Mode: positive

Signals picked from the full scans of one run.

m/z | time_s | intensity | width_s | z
380.334 | 743 | 5.1e1 | 5 | -
498.400 | 743 | 5.0e1 | 19 | -
103.507 | 743 | 3.4e1 | 61 | -
165.986 | 743 | 3.2e1 | 29 | -
141.960 | 744 | 7.1e1 | 36 | -
143.961 | 744 | 3.5e1 | 9 | -
600.459 | 745 | 3.8e1 | 4 | -
184.988 | 745 | 7.0e1 | 14 | -
528.410 | 745 | 6.3e1 | 6 | -
186.968 | 746 | 6.9e1 | 3 | -
151.952 | 746 | 3.2e1 | 15 | -
600.472 | 747 | 3.2e1 | 17 | -
143.960 | 749 | 3.9e1 | 3 | -
130.967 | 749 | 3.0e1 | 3 | -
512.413 | 749 | 3.9e1 | 14 | -
528.417 | 751 | 4.8e1 | 10 | -
454.381 | 751 | 4.3e1 | 5 | -
335.282 | 751 | 4.1e1 | 9 | -
600.468 | 752 | 3.9e1 | 10 | -
141.984 | 753 | 5.2e1 | 10 | -
396.344 | 754 | 4.5e1 | 6 | -
153.956 | 754 | 3.6e1 | 12 | -
279.162 | 755 | 5.5e1 | 17 | -
556.440 | 755 | 4.7e1 | 4 | -
186.971 | 755 | 6.8e1 | 4 | -
130.009 | 755 | 4.3e1 | 14 | -
512.421 | 756 | 4.3e1 | 5 | -
182.972 | 757 | 9.2e1 | 11 | -
484.389 | 757 | 6.1e1 | 14 | -
241.889 | 759 | 3.1e1 | 16 | -
600.477 | 760 | 3.7e1 | 6 | -
149.954 | 762 | 5.6e1 | 4 | -
556.444 | 763 | 5.0e1 | 15 | -
468.389 | 763 | 3.8e1 | 20 | -
143.960 | 763 | 3.6e1 | 7 | -
424.371 | 763 | 3.1e1 | 4 | -
396.341 | 764 | 4.7e1 | 7 | -
186.972 | 765 | 7.9e1 | 4 | -
279.157 | 765 | 5.7e1 | 3 | -
153.957 | 765 | 3.5e1 | 7 | -
498.399 | 765 | 3.3e1 | 3 | -
154.983 | 767 | 6.1e1 | 4 | -
112.519 | 768 | 4.3e1 | 31 | -
484.385 | 768 | 7.1e1 | 4 | -
102.129 | 768 | 3.1e1 | 12 | -
572.433 | 768 | 3.0e1 | 6 | -
182.969 | 769 | 9.6e1 | 5 | -
205.087 | 769 | 4.7e1 | 29 | -
424.370 | 769 | 3.2e1 | 4 | -
379.304 | 769 | 3.1e1 | 5 | -
184.988 | 771 | 8.9e1 | 23 | -
528.419 | 771 | 4.6e1 | 11 | -
468.388 | 772 | 5.7e1 | 10 | -
223.990 | 773 | 5.3e1 | 29 | -
396.346 | 773 | 4.7e1 | 18 | -
103.507 | 773 | 3.3e1 | 53 | -
149.955 | 773 | 6.1e1 | 11 | -
130.010 | 773 | 3.5e1 | 38 | -
158.004 | 774 | 6.6e1 | 35 | -
424.361 | 774 | 4.3e1 | 4 | -
440.356 | 775 | 5.4e1 | 6 | -
125.967 | 775 | 3.6e1 | 6 | -
407.339 | 775 | 3.1e1 | 5 | -
186.983 | 776 | 5.1e1 | 4 | -
335.278 | 777 | 3.5e1 | 7 | -
165.987 | 777 | 3.8e1 | 14 | -
380.328 | 778 | 3.3e1 | 6 | -
468.389 | 778 | 5.2e1 | 11 | -
366.327 | 779 | 3.5e1 | 16 | -
440.363 | 779 | 4.7e1 | 7 | -
512.418 | 779 | 4.4e1 | 4 | -
614.471 | 779 | 3.0e1 | 5 | -
410.353 | 780 | 4.7e1 | 5 | -
182.970 | 780 | 1.1e2 | 9 | -
130.966 | 780 | 3.0e1 | 6 | -
335.284 | 781 | 3.1e1 | 8 | -
141.962 | 781 | 7.2e1 | 17 | -
141.987 | 782 | 4.2e1 | 12 | -
156.989 | 782 | 3.3e1 | 14 | -
498.407 | 782 | 3.2e1 | 10 | -
440.358 | 783 | 6.1e1 | 4 | -
115.967 | 783 | 4.1e1 | 87 | -
154.994 | 785 | 4.0e1 | 5 | -
184.986 | 786 | 9.1e1 | 10 | -
158.964 | 787 | 7.0e1 | 73 | -
396.346 | 787 | 5.4e1 | 3 | -
410.359 | 788 | 6.5e1 | 7 | -
394.347 | 788 | 3.2e1 | 4 | -
102.508 | 790 | 5.5e1 | 129 | -
396.353 | 790 | 5.5e1 | 12 | -
184.988 | 791 | 1.0e2 | 7 | -
151.952 | 791 | 3.9e1 | 39 | -
141.960 | 792 | 9.0e1 | 32 | -
512.412 | 792 | 4.8e1 | 13 | -
153.958 | 792 | 4.4e1 | 9 | -
379.309 | 792 | 3.0e1 | 8 | -
335.286 | 792 | 3.2e1 | 3 | -
440.354 | 793 | 5.4e1 | 12 | -
454.379 | 793 | 4.1e1 | 4 | -
186.975 | 794 | 7.9e1 | 5 | -
151.954 | 794 | 4.0e1 | 8 | -
526.430 | 794 | 3.9e1 | 3 | -
380.328 | 795 | 3.8e1 | 11 | -
137.965 | 795 | 3.4e1 | 11 | -
149.956 | 796 | 7.2e1 | 52 | -
468.386 | 796 | 4.2e1 | 9 | -
158.006 | 796 | 5.0e1 | 4 | -
482.413 | 797 | 3.1e1 | 7 | -
335.280 | 799 | 3.4e1 | 6 | -
141.985 | 799 | 6.2e1 | 2 | -
153.955 | 799 | 4.8e1 | 39 | -
408.358 | 799 | 3.7e1 | 6 | -
182.967 | 800 | 1.1e2 | 11 | -
410.364 | 800 | 6.7e1 | 6 | -
186.980 | 800 | 6.6e1 | 6 | -
572.447 | 800 | 3.6e1 | 11 | -
140.995 | 800 | 5.6e1 | 8 | -
528.413 | 800 | 5.0e1 | 24 | -
438.383 | 800 | 3.3e1 | 4 | -
380.324 | 801 | 3.4e1 | 8 | -
143.962 | 801 | 6.3e1 | 36 | -
498.403 | 802 | 3.4e1 | 15 | -
556.436 | 802 | 3.4e1 | 4 | -
396.349 | 802 | 5.4e1 | 10 | -
335.276 | 803 | 3.1e1 | 4 | -
394.342 | 803 | 3.5e1 | 6 | -
195.994 | 803 | 3.4e1 | 19 | -
403.229 | 804 | 4.9e1 | 4 | -
482.400 | 804 | 4.7e1 | 8 | -
702.533 | 804 | 3.8e1 | 8 | -
529.421 | 804 | 3.1e1 | 5 | -
422.383 | 804 | 3.5e1 | 5 | -
556.444 | 804 | 3.0e1 | 9 | -
154.977 | 805 | 7.7e1 | 3 | -
438.388 | 805 | 4.4e1 | 5 | -
614.478 | 805 | 3.5e1 | 6 | -
420.353 | 805 | 3.3e1 | 5 | -
436.394 | 805 | 3.0e1 | 7 | -
570.451 | 805 | 4.4e1 | 4 | -
746.560 | 806 | 3.7e1 | 7 | -
425.220 | 806 | 3.1e1 | 8 | -
366.375 | 807 | 4.8e1 | 7 | -
335.283 | 807 | 3.0e1 | 5 | -
408.366 | 809 | 3.2e1 | 8 | -
528.416 | 810 | 5.4e1 | 12 | -
154.995 | 810 | 3.4e1 | 5 | -
141.985 | 811 | 4.8e1 | 3 | -
241.885 | 811 | 3.2e1 | 16 | -
140.996 | 812 | 5.5e1 | 12 | -
458.167 | 812 | 3.3e1 | 8 | -
158.003 | 812 | 4.7e1 | 13 | -
425.212 | 812 | 3.7e1 | 13 | -
165.987 | 814 | 4.8e1 | 70 | -
438.389 | 814 | 3.7e1 | 5 | -
790.602 | 814 | 4.8e1 | 8 | -
834.624 | 815 | 4.9e1 | 15 | -
454.379 | 815 | 4.7e1 | 12 | -
379.305 | 815 | 3.2e1 | 3 | -
422.371 | 816 | 4.3e1 | 6 | -
186.979 | 816 | 6.0e1 | 4 | -
396.351 | 816 | 4.8e1 | 5 | -
186.975 | 817 | 7.4e1 | 10 | -
528.413 | 818 | 5.3e1 | 5 | -
313.908 | 818 | 3.1e1 | 7 | -
329.162 | 820 | 6.5e1 | 18 | -
436.391 | 820 | 4.5e1 | 4 | -
424.380 | 820 | 7.2e1 | 9 | -
145.960 | 820 | 3.1e1 | 6 | -
403.232 | 821 | 8.8e1 | 10 | -
425.221 | 821 | 4.7e1 | 7 | -
468.387 | 821 | 4.4e1 | 9 | -
512.412 | 821 | 4.3e1 | 18 | -
141.960 | 821 | 8.2e1 | 25 | -
422.378 | 821 | 5.4e1 | 29 | -
791.592 | 821 | 4.0e1 | 19 | -
404.242 | 821 | 3.3e1 | 4 | -
241.890 | 822 | 3.6e1 | 4 | -
878.651 | 822 | 3.5e1 | 6 | -
141.987 | 823 | 5.0e1 | 5 | -
484.387 | 824 | 6.7e1 | 53 | 1
438.394 | 824 | 6.2e1 | 11 | -
434.379 | 824 | 3.1e1 | 6 | -
335.280 | 825 | 3.3e1 | 6 | -
149.952 | 825 | 6.3e1 | 6 | -
141.983 | 825 | 5.6e1 | 7 | -
529.438 | 825 | 3.5e1 | 6 | -
223.988 | 826 | 8.2e1 | 9 | 1
154.979 | 826 | 7.2e1 | 12 | -
410.369 | 826 | 5.9e1 | 4 | -
241.885 | 826 | 3.9e1 | 16 | -
747.564 | 826 | 3.6e1 | 9 | -
526.431 | 827 | 6.8e1 | 21 | -
703.544 | 827 | 4.5e1 | 10 | -
454.374 | 828 | 4.5e1 | 15 | -
468.387 | 828 | 5.2e1 | 5 | -
658.514 | 829 | 9.3e1 | 11 | -
440.355 | 829 | 6.1e1 | 12 | -
615.490 | 829 | 3.3e1 | 4 | -
482.410 | 829 | 5.6e1 | 21 | -
153.957 | 829 | 4.4e1 | 8 | -
137.967 | 829 | 3.2e1 | 46 | -
878.647 | 830 | 3.8e1 | 6 | 1
450.410 | 830 | 3.8e1 | 12 | -
335.274 | 830 | 4.3e1 | 5 | -
412.392 | 830 | 3.8e1 | 10 | -
600.479 | 830 | 3.3e1 | 6 | -
438.388 | 831 | 6.8e1 | 5 | -
484.387 | 831 | 6.1e1 | 5 | -
615.477 | 831 | 3.6e1 | 4 | -
556.448 | 831 | 3.2e1 | 6 | -
513.451 | 831 | 3.1e1 | 5 | -
425.382 | 831 | 3.0e1 | 3 | -
572.449 | 831 | 3.5e1 | 5 | -
145.959 | 831 | 3.4e1 | 8 | -
366.374 | 832 | 4.4e1 | 5 | -
174.961 | 832 | 3.1e1 | 5 | -
530.470 | 832 | 3.1e1 | 4 | -
834.624 | 832 | 7.0e1 | 4 | 1
791.601 | 832 | 3.8e1 | 4 | -
153.953 | 832 | 3.7e1 | 6 | -
468.386 | 833 | 4.8e1 | 3 | -
424.377 | 833 | 7.4e1 | 5 | -
439.401 | 833 | 3.4e1 | 7 | -
142.990 | 833 | 3.1e1 | 4 | -
790.592 | 834 | 8.8e1 | 13 | -
484.382 | 834 | 6.6e1 | 6 | -
186.976 | 834 | 7.2e1 | 4 | -
556.440 | 834 | 3.4e1 | 6 | -
878.637 | 834 | 3.0e1 | 6 | -
512.415 | 835 | 4.5e1 | 11 | -
394.351 | 835 | 3.7e1 | 5 | -
464.425 | 835 | 3.3e1 | 9 | -
149.025 | 836 | 3.8e1 | 14 | -
454.373 | 836 | 4.7e1 | 4 | -
410.361 | 837 | 7.3e1 | 11 | -
790.601 | 837 | 7.2e1 | 12 | -
747.568 | 837 | 4.6e1 | 11 | -
572.443 | 837 | 4.1e1 | 6 | -
468.390 | 838 | 4.7e1 | 7 | -
142.994 | 838 | 3.3e1 | 5 | -
746.566 | 838 | 9.0e1 | 41 | -
440.360 | 838 | 5.4e1 | 3 | -
615.491 | 838 | 5.0e1 | 7 | -
452.406 | 839 | 6.3e1 | 10 | 1
408.362 | 839 | 5.2e1 | 21 | -
834.616 | 839 | 4.5e1 | 13 | -
412.391 | 839 | 3.5e1 | 4 | -
475.409 | 840 | 3.9e1 | 4 | -
424.379 | 840 | 7.3e1 | 6 | -
484.383 | 840 | 6.8e1 | 10 | 1
438.391 | 841 | 1.0e2 | 5 | -
149.955 | 841 | 6.9e1 | 16 | -
153.956 | 841 | 4.0e1 | 9 | -
616.482 | 841 | 3.5e1 | 8 | -
476.423 | 841 | 3.3e1 | 3 | -
145.956 | 841 | 3.0e1 | 10 | -
113.966 | 841 | 7.3e1 | 82 | -
436.390 | 841 | 4.8e1 | 11 | -
462.410 | 841 | 4.4e1 | 10 | -
410.355 | 842 | 6.8e1 | 5 | -
571.462 | 842 | 5.0e1 | 17 | -
394.347 | 842 | 4.4e1 | 6 | -
572.454 | 842 | 4.3e1 | 5 | -
475.417 | 842 | 3.5e1 | 7 | -
144.984 | 842 | 3.3e1 | 12 | -
103.507 | 842 | 3.0e1 | 38 | -
141.961 | 843 | 1.0e2 | 20 | -
790.591 | 843 | 6.2e1 | 21 | -
174.962 | 843 | 3.8e1 | 10 | -
426.404 | 843 | 3.7e1 | 8 | -
443.339 | 843 | 3.7e1 | 7 | -
335.276 | 843 | 3.3e1 | 8 | -
703.549 | 844 | 5.1e1 | 12 | -
241.883 | 844 | 4.5e1 | 14 | -
151.953 | 844 | 3.9e1 | 37 | -
410.362 | 844 | 6.8e1 | 8 | -
615.491 | 844 | 5.6e1 | 12 | -
496.422 | 844 | 4.4e1 | 4 | -
439.394 | 844 | 3.3e1 | 5 | -
142.992 | 844 | 3.1e1 | 18 | -
450.407 | 845 | 6.2e1 | 37 | -
439.402 | 845 | 3.3e1 | 8 | -
450.414 | 845 | 5.1e1 | 7 | -
408.365 | 845 | 4.5e1 | 3 | -
340.358 | 846 | 7.3e1 | 18 | -
527.434 | 846 | 4.1e1 | 16 | -
396.339 | 846 | 3.5e1 | 3 | -
476.424 | 846 | 3.3e1 | 3 | -
377.330 | 846 | 3.2e1 | 4 | -
659.519 | 847 | 5.1e1 | 26 | -
571.456 | 847 | 4.5e1 | 8 | -
498.394 | 847 | 4.3e1 | 6 | -
791.597 | 847 | 3.2e1 | 11 | -
660.507 | 847 | 3.1e1 | 10 | -
186.979 | 847 | 8.5e1 | 6 | -
462.405 | 847 | 4.1e1 | 5 | -
145.960 | 847 | 4.0e1 | 3 | -
394.351 | 847 | 3.3e1 | 4 | -
379.310 | 848 | 3.3e1 | 4 | -
313.907 | 848 | 4.1e1 | 27 | -
313.911 | 849 | 4.5e1 | 6 | -
153.955 | 849 | 4.2e1 | 33 | -
380.332 | 849 | 3.5e1 | 5 | -
423.351 | 849 | 3.3e1 | 3 | -
154.989 | 849 | 3.3e1 | 5 | -
571.462 | 849 | 5.3e1 | 5 | -
366.329 | 849 | 4.5e1 | 5 | -
464.421 | 849 | 4.5e1 | 6 | -
284.914 | 849 | 3.9e1 | 12 | -
426.402 | 850 | 3.9e1 | 4 | -
528.421 | 850 | 6.8e1 | 13 | -
410.358 | 850 | 6.7e1 | 7 | -
465.397 | 850 | 4.6e1 | 10 | -
241.888 | 851 | 5.0e1 | 24 | -
529.434 | 851 | 4.3e1 | 14 | -
540.452 | 851 | 4.1e1 | 6 | -
243.887 | 851 | 3.7e1 | 23 | -
424.382 | 851 | 6.6e1 | 6 | -
584.475 | 851 | 3.6e1 | 5 | -
488.414 | 851 | 3.5e1 | 9 | -
615.483 | 852 | 6.4e1 | 7 | -
616.470 | 852 | 3.9e1 | 8 | -
678.251 | 852 | 3.5e1 | 3 | -
453.409 | 852 | 3.3e1 | 5 | -
703.546 | 853 | 4.6e1 | 25 | -
659.509 | 853 | 4.4e1 | 7 | -
478.432 | 853 | 3.4e1 | 7 | -
454.381 | 853 | 6.0e1 | 6 | -
542.437 | 853 | 4.6e1 | 5 | -
628.500 | 853 | 4.1e1 | 5 | -
584.464 | 853 | 3.5e1 | 4 | -
662.229 | 854 | 4.1e1 | 6 | -
448.396 | 854 | 3.8e1 | 12 | -
528.415 | 854 | 6.4e1 | 4 | -
158.964 | 855 | 6.0e1 | 31 | -
496.420 | 855 | 5.2e1 | 5 | -
462.402 | 855 | 4.2e1 | 5 | -
482.407 | 856 | 9.9e1 | 31 | -
356.388 | 856 | 5.3e1 | 12 | -
440.354 | 856 | 5.2e1 | 4 | -
498.404 | 856 | 5.2e1 | 4 | -
436.391 | 856 | 4.2e1 | 13 | -
678.262 | 856 | 3.4e1 | 5 | -
156.992 | 856 | 3.2e1 | 14 | -
661.230 | 856 | 9.2e1 | 13 | -
421.355 | 856 | 3.6e1 | 33 | -
377.325 | 857 | 4.1e1 | 13 | -
102.128 | 857 | 4.0e1 | 46 | -
478.443 | 857 | 3.6e1 | 5 | -
154.993 | 857 | 3.6e1 | 6 | -
475.410 | 858 | 4.9e1 | 14 | -
450.400 | 858 | 4.4e1 | 4 | -
141.985 | 859 | 6.5e1 | 8 | -
149.954 | 859 | 6.4e1 | 36 | -
496.428 | 859 | 6.3e1 | 6 | -
380.333 | 859 | 4.0e1 | 9 | -
438.393 | 859 | 1.1e2 | 15 | 1
410.355 | 859 | 6.9e1 | 13 | -
463.410 | 859 | 3.9e1 | 7 | -
476.423 | 860 | 6.0e1 | 17 | -
615.493 | 860 | 5.2e1 | 5 | -
464.418 | 860 | 4.8e1 | 4 | -
174.959 | 860 | 3.6e1 | 4 | -
497.424 | 860 | 3.4e1 | 3 | -
512.415 | 860 | 4.7e1 | 15 | -
509.411 | 860 | 3.2e1 | 7 | -
340.354 | 861 | 5.8e1 | 6 | -
394.349 | 861 | 4.4e1 | 16 | -
556.443 | 861 | 4.3e1 | 5 | -
492.454 | 861 | 3.3e1 | 4 | -
477.420 | 861 | 3.1e1 | 14 | -
526.430 | 862 | 1.0e2 | 3 | -
151.954 | 862 | 4.4e1 | 9 | -
477.431 | 862 | 3.1e1 | 4 | -
427.389 | 863 | 4.6e1 | 6 | -
186.976 | 863 | 9.2e1 | 19 | -
584.477 | 863 | 3.7e1 | 8 | -
616.464 | 863 | 3.3e1 | 9 | -
137.965 | 863 | 3.2e1 | 61 | -
172.961 | 863 | 3.1e1 | 6 | -
529.437 | 864 | 4.3e1 | 4 | -
422.380 | 864 | 3.8e1 | 9 | -
284.908 | 864 | 3.3e1 | 11 | -
465.409 | 864 | 5.6e1 | 4 | -
438.388 | 865 | 1.1e2 | 16 | -
615.489 | 865 | 4.4e1 | 13 | -
421.359 | 865 | 4.0e1 | 10 | -
485.381 | 865 | 3.4e1 | 8 | -
453.416 | 865 | 5.0e1 | 7 | -
526.435 | 866 | 1.1e2 | 8 | -
496.419 | 866 | 6.1e1 | 8 | -
440.418 | 866 | 5.9e1 | 4 | -
527.428 | 866 | 3.8e1 | 7 | -
408.366 | 866 | 5.8e1 | 19 | -
483.396 | 866 | 3.1e1 | 4 | -
436.393 | 867 | 3.6e1 | 7 | -
451.402 | 867 | 3.7e1 | 5 | -
616.476 | 867 | 3.5e1 | 7 | -
424.370 | 868 | 6.6e1 | 4 | -
488.425 | 868 | 3.3e1 | 2 | -
